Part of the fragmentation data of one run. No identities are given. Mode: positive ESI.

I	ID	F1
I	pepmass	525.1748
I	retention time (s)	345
525.1736 100,
523.3273 37,
481.2283 28,
265.1490 25,
109.0600 21,
203.1091 20,
351.2563 19,
295.2267 19,
491.2448 18,
193.1685 18,
124.9975 18,
306.9824 18,
81.0678 17,
320.2969 17,
365.2607 17,
107.0843 16,
155.1080 16,
163.1523 16,
167.1402 15,
123.0758 15,
291.1522 15,
243.2120 15

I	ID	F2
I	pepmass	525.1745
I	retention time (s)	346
525.1718 100,
523.2860 14,
451.2487 13,
239.1276 11,
422.9033 11,
430.6695 11,
150.0691 10,
370.2014 10,
243.1345 10,
441.4627 10,
321.0267 9,
412.2197 9,
107.0843 9,
319.1985 9,
167.1042 9,
339.2590 9,
278.1262 9,
395.2046 9,
523.3335 9,
465.3307 9,
489.3520 9,
225.1418 8

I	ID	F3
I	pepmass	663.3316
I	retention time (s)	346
663.3299 100,
661.3950 56,
315.1941 42,
171.1216 40,
555.6734 39,
439.2392 38,
375.2060 33,
545.3512 31,
291.1420 31,
644.4220 30,
477.2853 30,
127.1068 29,
463.1633 29,
333.1825 28,
225.1626 28,
337.1094 28,
572.3103 28,
123.0802 27,
260.1552 27,
409.2277 27,
545.2909 27,
228.1496 27

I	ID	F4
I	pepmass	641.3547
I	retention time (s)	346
228.1315 100,
227.1260 89,
623.3420 85,
639.3937 68,
218.1424 59,
201.1375 58,
410.2161 58,
99.0472 55,
189.1237 54,
638.2999 54,
453.2577 52,
299.1920 51,
625.3677 51,
219.0977 50,
327.2076 50,
257.1371 49,
274.1526 49,
245.1411 48,
433.2808 48,
265.1393 47,
295.1960 47,
541.3475 47

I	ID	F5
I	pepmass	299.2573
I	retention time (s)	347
299.2548 100,
239.2320 79,
246.2277 77,
282.2801 65,
83.0861 51,
97.1040 47,
167.8992 46,
259.1269 46,
265.7773 46,
91.0539 46,
141.1251 45,
141.1581 44,
257.2263 44,
107.0863 42,
156.1446 41,
85.0975 39,
283.1682 39,
99.9613 39,
125.1376 39,
187.1024 39,
268.2656 39,
109.1010 38

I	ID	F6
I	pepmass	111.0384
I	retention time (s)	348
99.5305 100,
98.5160 58,
90.5234 57,
88.0197 49,
91.0217 29

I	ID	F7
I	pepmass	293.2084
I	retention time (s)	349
293.2049 100,
125.0975 48,
275.1583 45,
277.2164 45,
274.2211 40,
167.1041 37,
218.8681 34,
275.2063 33,
155.1550 32,
265.2168 30,
274.1486 30,
151.1133 29,
191.1348 27,
274.1750 23,
187.1132 22,
133.0628 19,
151.0129 17,
257.1975 7

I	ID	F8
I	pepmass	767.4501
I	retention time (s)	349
511.3372 100,
295.1924 67,
765.4550 66,
427.3258 65,
523.3129 65,
317.1877 64,
381.2525 62,
707.5186 62,
347.2882 61,
763.4324 61,
227.0667 60,
247.1308 59,
309.1142 59,
450.2819 58,
703.3737 57,
235.1721 56,
293.8720 56,
359.2257 56,
179.0999 53,
674.4164 51,
307.1808 50,
351.1742 50

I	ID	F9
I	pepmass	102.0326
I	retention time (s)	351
97.0334 100,
88.0236 94,
79.0171 51,
85.0242 41

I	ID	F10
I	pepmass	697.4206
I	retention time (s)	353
256.2987 100,
695.4061 93,
227.1208 69,
522.2724 52,
662.4006 49,
695.3648 48,
429.7666 48,
680.4449 47,
107.0864 46,
119.0859 46,
297.1427 45,
436.3568 45,
694.4062 45,
383.2545 44,
355.0970 42,
580.7881 42,
93.0701 41,
223.1358 41,
631.3378 40,
247.1091 40,
354.9585 40,
222.9547 39

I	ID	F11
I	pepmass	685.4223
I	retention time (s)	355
685.4279 100,
199.1464 29,
207.0705 24,
85.0279 23,
171.1009 22,
359.2298 22,
291.1218 21,
312.1663 20,
139.0733 19,
219.0507 19,
291.2337 19,
536.9533 19,
653.3774 19,
307.2125 19,
319.1951 19,
407.2903 19,
415.2607 19,
169.1200 19,
397.2110 19,
235.1479 18,
287.0353 18,
197.1204 18

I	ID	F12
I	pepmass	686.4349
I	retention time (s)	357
176.1037 100,
684.3934 99,
383.2273 83,
686.4363 82,
616.7524 79,
155.1476 78,
315.2401 75,
97.1065 73,
206.1103 73,
665.2330 70,
239.2383 69,
649.3545 67,
184.0720 66,
297.1770 66,
646.0329 66,
250.8923 65,
276.1571 65,
385.2575 65,
173.1143 64,
480.3217 64,
218.1924 63,
231.1034 63

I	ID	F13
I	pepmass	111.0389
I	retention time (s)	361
91.0217 100,
111.0392 90,
99.0131 85,
109.0684 75,
87.0044 64,
79.0172 43,
106.0439 28

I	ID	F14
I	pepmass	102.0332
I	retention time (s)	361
79.0159 100,
88.0215 95,
79.0348 57,
97.0309 55

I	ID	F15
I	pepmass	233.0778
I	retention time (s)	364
233.0762 100,
173.0804 87,
127.0733 71,
179.0736 58,
217.1058 43,
190.0975 39,
210.8524 37,
135.0817 28,
200.8727 23

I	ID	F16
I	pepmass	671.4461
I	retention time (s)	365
671.4485 100,
225.1537 35,
482.7209 31,
666.3151 30,
187.0943 29,
609.4670 29,
267.1760 28,
81.0732 28,
151.1083 28,
609.2805 28,
573.3761 27,
381.6721 26,
384.2397 26,
391.2899 26,
243.1407 26,
635.3901 26,
627.3329 26,
96.0782 25,
199.1603 25,
149.0965 25,
261.1630 25,
163.1117 24

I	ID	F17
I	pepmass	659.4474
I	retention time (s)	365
641.4401 100,
624.4273 90,
623.4287 71,
606.4152 54,
435.3135 54,
627.4374 54,
251.1127 53,
437.2083 53,
313.3896 52,
185.1361 51,
382.2510 51,
353.2222 50,
193.1272 50,
393.2153 50,
415.0701 50,
471.3063 50,
590.3078 50,
111.0804 49,
199.0733 49,
605.3790 49,
137.1310 48,
173.1325 48

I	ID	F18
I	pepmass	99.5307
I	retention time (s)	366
87.0062 100,
91.0254 98,
79.0171 36

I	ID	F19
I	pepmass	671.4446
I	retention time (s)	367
671.4455 100,
196.1279 21,
525.2885 20,
403.2918 18,
135.1254 17,
388.8594 17,
121.0997 17,
225.0790 17,
189.1118 17,
198.0732 17,
636.3875 17,
178.1488 16,
487.3617 16,
653.4663 16,
210.1425 16,
397.2147 16,
652.3996 16,
669.4951 16,
669.8604 15,
243.1778 15,
498.2621 15,
245.1422 15

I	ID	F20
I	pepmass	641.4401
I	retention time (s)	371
641.4326 100,
623.4250 55,
625.4288 42,
274.1589 42,
267.1624 41,
605.4104 40,
639.3790 40,
83.9079 37,
213.0984 37,
149.0967 36,
201.1546 36,
401.2469 36,
137.1324 35,
239.1524 35,
156.0976 34,
624.4317 34,
639.4191 34,
149.1316 33,
151.1329 33,
224.1319 33,
107.0844 32,
139.0733 31

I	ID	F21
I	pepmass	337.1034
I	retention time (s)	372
335.1596 100,
263.0814 85,
139.0334 82,
151.1108 76,
189.1202 72,
249.1855 72,
295.2474 71,
105.0717 69,
95.0851 68,
146.1018 67,
249.2137 67,
317.1774 65,
296.1806 57,
235.8802 56,
335.3125 53,
335.2251 51,
111.1167 43

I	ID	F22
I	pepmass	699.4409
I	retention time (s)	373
699.4457 100,
511.3337 24,
349.2288 20,
227.1250 19,
468.2086 16,
231.0928 13,
499.2816 13,
667.4192 13,
111.0790 13,
311.2572 13,
140.0667 12,
626.0591 12,
109.0995 11,
154.0946 11,
247.1654 11,
512.3613 11,
121.0595 11,
183.1199 11,
342.2132 11,
173.1300 11,
615.3561 11,
697.4734 11

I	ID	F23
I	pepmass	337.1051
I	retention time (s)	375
337.1067 100,
326.0547 83,
168.9960 49,
335.0580 43,
178.9699 38,
220.8848 37,
270.8707 37,
303.1876 37,
289.2121 34,
319.0498 34,
319.2913 33,
270.1448 32,
298.9964 28,
204.9790 27,
300.2318 27,
318.2159 27,
329.0879 27,
273.2217 26,
295.2168 24,
279.0058 14,
334.0435 13,
252.7696 12

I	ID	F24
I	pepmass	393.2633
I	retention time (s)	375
393.2594 100,
178.1066 37,
334.1997 36,
313.0347 34,
295.3261 34,
337.1171 34,
149.0239 33,
377.2611 29,
232.1156 28,
275.2133 28,
199.1493 27,
229.1449 27,
330.2104 25,
357.2472 25,
135.1164 24,
323.3466 24,
364.9460 23,
160.0416 22,
273.0968 22,
375.2565 21,
209.1182 21,
177.1237 20

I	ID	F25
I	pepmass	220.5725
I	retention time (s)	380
105.0312 100,
95.0852 80,
209.0635 49,
215.0240 36,
218.0642 36,
78.0377 22

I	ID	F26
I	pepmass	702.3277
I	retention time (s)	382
163.0749 100,
343.1551 35,
365.1369 11,
344.1588 10,
164.0788 9,
360.1813 5,
105.0330 4

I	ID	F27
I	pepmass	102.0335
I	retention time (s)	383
88.0235 100,
97.0237 46

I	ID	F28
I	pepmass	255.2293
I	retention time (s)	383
237.2929 100,
247.1529 93,
107.0823 81,
244.1493 75,
191.1020 70,
100.1205 67,
139.1061 65,
95.0812 63,
238.0039 62,
149.1306 58,
163.1448 58,
117.0876 56,
163.1118 56,
164.1137 54,
127.1135 52,
153.1337 49,
219.2142 49,
237.2256 44,
255.2276 44,
137.0900 42,
121.0945 37,
171.1321 35

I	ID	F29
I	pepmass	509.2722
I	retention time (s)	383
429.3177 100,
507.3176 34,
430.3210 21,
87.0229 18,
207.1220 17,
201.1489 16,
291.2507 16,
236.1275 16,
451.3300 15,
372.1587 15,
177.1129 15,
339.2043 14,
228.0836 14,
267.2379 14,
507.7369 14,
148.0861 13,
298.2438 13,
323.1783 13,
449.2621 13,
251.1317 13,
239.1246 13,
408.8806 12

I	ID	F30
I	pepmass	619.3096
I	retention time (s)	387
619.3132 100,
499.3672 22,
337.1100 21,
617.3661 21,
585.4081 17,
295.3570 14,
239.0880 14,
199.1227 14,
369.2769 13,
167.1971 13,
243.1442 13,
310.1293 13,
133.0631 12,
135.0818 12,
187.1571 12,
245.0637 11,
228.1319 11,
228.9795 11,
323.1680 11,
413.2745 11,
617.4346 11,
244.0564 11

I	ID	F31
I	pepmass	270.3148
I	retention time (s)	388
270.3129 100,
211.1991 25

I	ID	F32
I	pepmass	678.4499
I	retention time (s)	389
600.4689 100,
167.1019 64,
284.3297 57,
133.0829 52,
247.2031 52,
649.5096 47,
371.1664 36,
451.3184 36,
670.9681 36,
441.2878 36,
678.4545 36,
675.4957 35,
331.1901 34,
411.3085 33,
601.5017 33,
452.2126 33,
213.2204 32,
361.2438 32,
165.1264 32,
396.7796 32,
512.2942 32,
613.2872 32

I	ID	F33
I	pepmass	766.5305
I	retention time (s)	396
766.5294 100,
133.0838 90,
575.2831 59,
750.5049 56,
221.1510 53,
313.1616 53,
355.1352 52,
247.2062 51,
213.1161 48,
89.0596 47,
177.1226 46,
396.0517 46,
106.0748 45,
447.8355 45,
165.1266 44,
284.3242 44,
165.0892 41,
171.1090 40,
348.2827 40,
191.1023 39,
245.1385 39,
193.1137 38

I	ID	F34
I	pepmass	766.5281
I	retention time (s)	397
766.5304 100,
763.4396 96,
321.2518 86,
96.0862 70,
763.5665 70,
89.0563 61,
290.2274 58,
275.1179 57,
221.1155 57,
322.2324 57,
411.0428 55,
334.0510 53,
709.3035 51,
103.0378 50,
227.1242 49,
751.4636 49,
291.2308 48,
764.4380 48,
221.1569 48,
367.2018 48,
264.1566 47,
133.0872 45

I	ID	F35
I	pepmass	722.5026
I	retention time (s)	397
722.5075 100,
247.2039 36,
616.2944 23,
133.0893 23,
284.3342 22,
291.2394 21,
175.1134 20,
165.0861 19,
501.2765 18,
335.2693 17,
440.2865 17,
702.4899 17,
272.1681 16,
233.1224 16,
333.2666 16,
588.8319 16,
720.3322 16,
253.1303 15,
396.0912 15,
548.3415 15,
688.4242 15,
299.0860 15

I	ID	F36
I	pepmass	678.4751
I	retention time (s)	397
678.4745 100,
163.1095 70,
184.0696 61,
248.2024 51,
149.0944 46,
247.2064 45,
657.3460 42,
98.9801 40,
357.2249 40,
365.2691 39,
151.1086 39,
213.2234 39,
271.1654 38,
427.2077 37,
529.2841 36,
201.1294 36,
135.1165 35,
161.1402 34,
207.1309 34,
223.1332 34,
505.3394 34,
89.0581 33

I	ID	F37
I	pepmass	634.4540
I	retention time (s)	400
634.4573 100,
337.0978 27,
616.3935 22,
97.0984 22,
165.1138 22,
216.1422 21,
184.0715 20,
406.2567 20,
613.4061 20,
133.0847 20,
227.1305 20,
177.1636 19,
193.1525 19,
187.0975 19,
253.1620 19,
333.2233 19,
618.4319 19,
231.1024 19,
232.1310 19,
599.4637 19,
165.0883 18,
209.0869 18

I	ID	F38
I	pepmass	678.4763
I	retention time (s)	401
678.4662 100,
94.0664 82,
385.1805 81,
227.1227 71,
272.9099 71,
259.1532 70,
143.1328 68,
219.0306 68,
670.4387 67,
176.1410 66,
641.4293 66,
513.8168 65,
557.2834 65,
642.3359 65,
203.1363 64,
661.4544 64,
311.1597 63,
191.1793 62,
417.2043 61,
157.0954 60,
187.1437 60,
319.1105 60

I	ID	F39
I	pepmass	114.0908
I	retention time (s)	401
114.0905 100,
97.0317 12

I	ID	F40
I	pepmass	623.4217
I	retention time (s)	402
255.0982 100,
113.0997 90,
299.2614 90,
109.0997 88,
125.0978 86,
183.1053 86,
157.1007 82,
132.0674 77,
385.1763 76,
416.7941 76,
433.3271 75,
409.1787 72,
413.9700 72,
313.1651 71,
270.1450 70,
435.3158 69,
172.1012 67,
189.1697 66,
621.4625 66,
621.4105 65,
246.2353 64,
201.1492 63

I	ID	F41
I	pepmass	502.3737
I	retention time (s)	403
502.3793 100,
485.3395 43,
377.9879 39,
218.1926 36,
458.2312 36,
123.1222 35,
292.2186 35,
133.0827 35,
205.1527 33,
121.0705 32,
121.0990 32,
397.2390 32,
290.1561 32,
416.2216 31,
500.3620 31,
159.0874 31,
408.7523 31,
311.2364 30,
481.3422 30,
484.9998 30,
95.0852 29,
328.2481 29

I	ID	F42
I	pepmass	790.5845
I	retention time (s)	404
790.5940 100,
89.0594 37,
133.0873 29,
606.1255 25,
495.1351 25,
786.4501 25,
321.2374 24,
99.1126 23,
340.2122 22,
273.1790 20,
155.1132 19,
435.2327 19,
175.0897 19,
720.8816 19,
133.1112 18,
628.2953 18,
125.1311 18,
355.2286 18,
381.1873 18,
622.0918 18,
369.1967 18,
267.1602 18

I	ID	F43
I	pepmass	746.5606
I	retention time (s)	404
746.5634 100,
469.3842 34,
283.1688 27,
189.1149 25,
729.5289 25,
401.2193 24,
184.0749 24,
175.9720 23,
291.2035 23,
473.2728 23,
335.1527 22,
640.3417 22,
259.1561 22,
89.0581 21,
610.3714 21,
646.4431 21,
133.0843 21,
195.1392 21,
199.1157 21,
193.1164 19,
511.2375 19,
670.9323 19

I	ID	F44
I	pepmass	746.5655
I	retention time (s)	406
746.5595 100,
133.0893 50,
131.0687 34,
730.5475 26,
266.1898 22,
184.0759 21,
475.2952 21,
263.1658 20,
353.1937 19,
514.1099 19,
111.1162 18,
541.9134 18,
403.2514 18,
123.0783 18,
268.3022 18,
383.1971 18,
403.1853 18,
455.3046 17,
388.2101 17,
484.3747 17,
744.4723 17,
532.3761 17

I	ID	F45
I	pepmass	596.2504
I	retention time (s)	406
163.0749 100,
149.0594 96,
341.1020 42,
594.4194 33,
221.1117 33,
105.0318 29,
193.0884 29,
181.1228 22,
399.2590 22,
555.2485 21,
268.9800 20,
133.0838 20,
432.2976 19,
294.2412 19,
371.2090 19,
214.1710 18,
259.0924 18,
271.2685 18,
416.6685 18,
593.4435 18,
199.1132 18,
255.1556 18

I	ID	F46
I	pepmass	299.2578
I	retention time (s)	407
299.2621 100,
111.1170 60,
228.1442 60,
110.1050 51,
283.0421 49,
119.0819 47,
211.1661 45,
279.2255 43,
169.1256 42,
247.1692 42,
101.0598 41,
195.1720 41,
122.1032 39,
95.0834 38,
217.9141 38,
255.2319 36,
135.1213 35,
263.2404 34,
209.1531 34,
256.2619 33,
283.1826 31,
235.2522 29

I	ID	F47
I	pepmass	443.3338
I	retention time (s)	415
443.3340 100,
299.9873 10,
310.1397 8,
187.1544 8,
89.0600 8,
85.8936 8,
293.2119 8,
405.3512 7,
422.7281 7,
173.1302 7,
173.0936 7,
171.0933 7,
133.0883 7,
402.6859 6,
141.0521 6,
258.1490 6,
359.2528 6,
427.3677 6,
105.0697 6,
384.2753 6,
385.2346 6,
135.0818 6

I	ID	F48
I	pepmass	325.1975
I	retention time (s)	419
325.2014 100,
95.0871 91,
123.1133 60,
285.2632 59,
195.1743 57,
239.1185 53,
246.1882 53,
97.0668 52,
97.1001 51,
189.1230 49,
309.2089 47,
291.2813 46,
273.1525 45,
309.2334 45,
268.2561 40,
153.1312 38,
188.9972 36,
237.1551 35,
323.2248 35

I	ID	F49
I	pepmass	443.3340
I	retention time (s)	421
443.3336 100,
347.3141 7,
151.1232 4,
359.6674 3,
429.6929 3,
348.3196 3,
113.1271 3,
179.0639 3,
407.3220 3,
427.3596 3,
95.0833 3,
315.0913 3,
424.3607 3,
299.2544 3,
288.0335 3,
390.2688 3,
135.1118 3,
121.1056 3,
426.7639 3,
267.2707 2,
294.0022 2,
425.3658 2

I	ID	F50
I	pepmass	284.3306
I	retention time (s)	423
284.3312 100,
213.1188 10,
149.1259 8,
97.1002 8,
98.0684 8,
271.1391 8,
227.8437 7,
193.1993 7,
226.2202 6,
249.3050 6,
265.2530 6,
131.0845 5,
214.1242 5,
158.9646 5,
216.2530 5

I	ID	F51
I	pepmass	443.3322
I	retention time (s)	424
443.3339 100,
347.3159 11,
425.3354 9,
364.3411 6,
347.2626 6,
441.3319 5,
135.0793 5,
427.2605 5,
157.1150 5,
180.1819 5,
127.0738 5,
107.0761 5,
167.0889 5,
189.1164 5,
253.0856 4,
285.1255 4,
417.1913 4,
439.0103 4,
191.1047 4,
125.0576 4,
231.1442 4,
271.1650 4

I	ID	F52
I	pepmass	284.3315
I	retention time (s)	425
284.3314 100,
237.1551 11,
265.0197 10,
248.1415 9,
167.1403 9,
129.0868 8,
95.8971 8,
267.8687 7,
173.1353 7,
267.0884 7,
239.1523 6,
254.1018 6,
254.9613 6,
221.0354 5,
231.1351 5,
247.1717 3,
212.0462 2

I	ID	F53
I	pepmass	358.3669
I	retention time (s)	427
358.3637 100,
340.3594 48,
323.3541 35,
114.0616 19,
311.3506 19,
241.2201 18,
295.0942 17,
97.1023 17,
123.1136 17,
203.1731 16,
313.1195 16,
356.2751 16,
297.3285 15,
310.3396 15,
98.1059 15,
196.9394 15,
322.3572 14,
334.3128 13,
163.0715 12,
341.2364 11,
342.3720 11,
344.0404 11

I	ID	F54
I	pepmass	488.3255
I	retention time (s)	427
391.3421 100,
143.1123 35,
257.2270 32,
369.0633 31,
150.1035 31,
147.1154 30,
391.3739 30,
140.0694 28,
408.3952 28,
279.1954 28,
283.2627 28,
308.2105 28,
255.0222 27,
409.3157 27,
89.0582 26,
109.1163 26,
443.2743 26,
238.1638 26,
327.2300 26,
409.3720 26,
453.3172 25,
395.3835 24

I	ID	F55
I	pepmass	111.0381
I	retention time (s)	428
99.0177 100,
98.0114 51

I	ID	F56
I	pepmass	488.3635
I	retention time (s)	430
488.3647 100,
231.0630 63,
225.0706 57,
340.1978 46,
183.1134 43,
263.2398 43,
109.1018 42,
469.3340 41,
389.1937 41,
191.1710 38,
421.3440 38,
111.0813 37,
161.1225 37,
85.0629 36,
191.1408 36,
429.2400 35,
454.3377 33,
427.3105 33,
451.3932 33,
452.3610 33,
474.0346 33,
408.3750 32

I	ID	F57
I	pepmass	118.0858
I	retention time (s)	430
118.0845 100,
103.0358 16

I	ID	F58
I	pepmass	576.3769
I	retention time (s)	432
496.4211 100,
479.3964 80,
398.3490 76,
397.3448 65,
453.3502 54,
489.0928 52,
397.2863 52,
103.0518 49,
234.1491 48,
275.1670 48,
133.0813 47,
209.1267 46,
201.1404 45,
376.2505 45,
561.4009 45,
223.1407 45,
289.1476 44,
501.3853 43,
283.2567 42,
231.0566 42,
559.3632 41,
163.1524 40

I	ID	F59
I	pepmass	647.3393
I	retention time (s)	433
647.3405 100,
527.3884 17,
483.3541 7,
409.1862 5,
528.3964 5,
153.0328 5,
455.3333 5,
528.7894 5,
549.7894 5,
453.1131 5,
325.2114 4,
360.2290 4,
411.3163 4,
199.1099 4,
127.1113 4,
122.1073 4,
243.1749 4,
401.2268 4,
339.2006 4,
173.1300 4,
404.2997 4,
609.9238 4

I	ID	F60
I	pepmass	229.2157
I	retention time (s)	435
229.2122 100,
95.0892 37,
89.0582 35,
149.1381 28,
85.0996 26,
83.0471 25,
83.0833 25,
103.0718 25,
121.0838 22,
210.1950 22,
224.0459 18

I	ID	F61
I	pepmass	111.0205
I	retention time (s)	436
96.0073 100,
88.0199 74,
98.8516 24,
99.0810 24,
87.0027 19

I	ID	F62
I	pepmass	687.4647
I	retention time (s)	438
123.1156 100,
589.4323 81,
144.0928 57,
301.1177 54,
653.4624 54,
263.1687 52,
391.9120 52,
167.1070 51,
255.2187 50,
421.2702 49,
619.3840 49,
271.2537 49,
227.1219 48,
221.1302 46,
169.1175 46,
249.1449 46,
293.1761 46,
185.1202 45,
369.2324 45,
444.7776 45,
531.7197 43,
356.1021 43

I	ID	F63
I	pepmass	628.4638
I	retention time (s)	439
628.4615 100,
145.1016 32,
265.1687 30,
241.2043 29,
587.7852 29,
89.0581 28,
193.0887 28,
287.2040 28,
297.2390 28,
429.2643 27,
107.0824 26,
285.2936 26,
161.0845 26,
444.3543 26,
285.1458 26,
303.2637 26,
225.0376 25,
227.1450 25,
456.2631 25,
95.0852 25,
207.0992 25,
271.2013 25

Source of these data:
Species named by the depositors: Homo sapiens
MS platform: maXis
Preparation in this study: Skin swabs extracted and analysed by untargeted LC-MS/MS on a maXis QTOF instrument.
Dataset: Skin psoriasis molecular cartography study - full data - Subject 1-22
